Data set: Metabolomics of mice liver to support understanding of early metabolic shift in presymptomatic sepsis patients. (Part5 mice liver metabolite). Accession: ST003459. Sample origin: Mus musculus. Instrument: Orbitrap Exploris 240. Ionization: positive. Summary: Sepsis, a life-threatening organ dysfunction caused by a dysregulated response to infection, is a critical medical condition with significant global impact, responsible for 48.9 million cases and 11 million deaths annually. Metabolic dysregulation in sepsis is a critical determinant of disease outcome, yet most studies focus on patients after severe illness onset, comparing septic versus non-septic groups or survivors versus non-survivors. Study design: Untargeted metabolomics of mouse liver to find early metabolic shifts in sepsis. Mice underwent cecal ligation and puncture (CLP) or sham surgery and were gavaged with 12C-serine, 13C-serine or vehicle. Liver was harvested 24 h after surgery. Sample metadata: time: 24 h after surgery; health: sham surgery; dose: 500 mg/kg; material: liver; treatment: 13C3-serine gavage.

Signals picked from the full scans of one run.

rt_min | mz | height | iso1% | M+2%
7.05 | 486.771 | 3.0e5 | - | -
7.05 | 800.667 | 2.9e5 | - | -
7.05 | 792.686 | 2.8e5 | 78 | -
7.05 | 104.053 | 2.8e5 | - | -
7.05 | 774.780 | 2.5e5 | - | -
7.05 | 141.091 | 2.0e5 | - | -
7.06 | 512.345 | 1.3e6 | - | -
7.06 | 451.255 | 6.8e5 | - | -
7.06 | 203.121 | 6.3e5 | - | -
7.06 | 342.239 | 4.2e5 | - | -
7.06 | 354.285 | 1.7e5 | - | -
7.07 | 467.302 | 9.1e5 | - | -
7.07 | 449.276 | 7.4e5 | - | -
7.07 | 582.334 | 7.4e5 | - | -
7.07 | 346.234 | 6.6e5 | - | -
7.07 | 708.361 | 5.5e5 | 112 | -
7.07 | 676.881 | 4.3e5 | 53 | -
7.07 | 453.344 | 3.8e5 | - | -
7.07 | 677.132 | 3.6e5 | - | -
7.07 | 471.258 | 3.2e5 | - | -
7.07 | 713.727 | 3.1e5 | - | -
7.07 | 378.239 | 3.0e5 | - | -
7.07 | 325.222 | 3.0e5 | - | -
7.07 | 727.397 | 2.9e5 | - | -
7.07 | 868.460 | 1.6e5 | - | -
7.07 | 123.080 | 1.6e5 | - | -
7.07 | 180.102 | 1.6e5 | - | -
7.08 | 658.791 | 1.4e6 | - | -
7.08 | 840.245 | 1.4e6 | 64 | -
7.08 | 398.209 | 8.4e5 | - | -
7.08 | 839.996 | 7.3e5 | 77 | -
7.08 | 835.966 | 4.1e5 | - | -
7.08 | 548.828 | 3.4e5 | - | -
7.08 | 555.340 | 2.9e5 | - | -
7.08 | 708.139 | 2.3e5 | - | -
7.09 | 633.232 | 1.7e6 | - | -
7.09 | 616.388 | 1.6e6 | 103 | -
7.09 | 611.250 | 1.5e6 | - | -
7.09 | 840.496 | 1.4e6 | - | -
7.09 | 770.427 | 1.1e6 | - | -
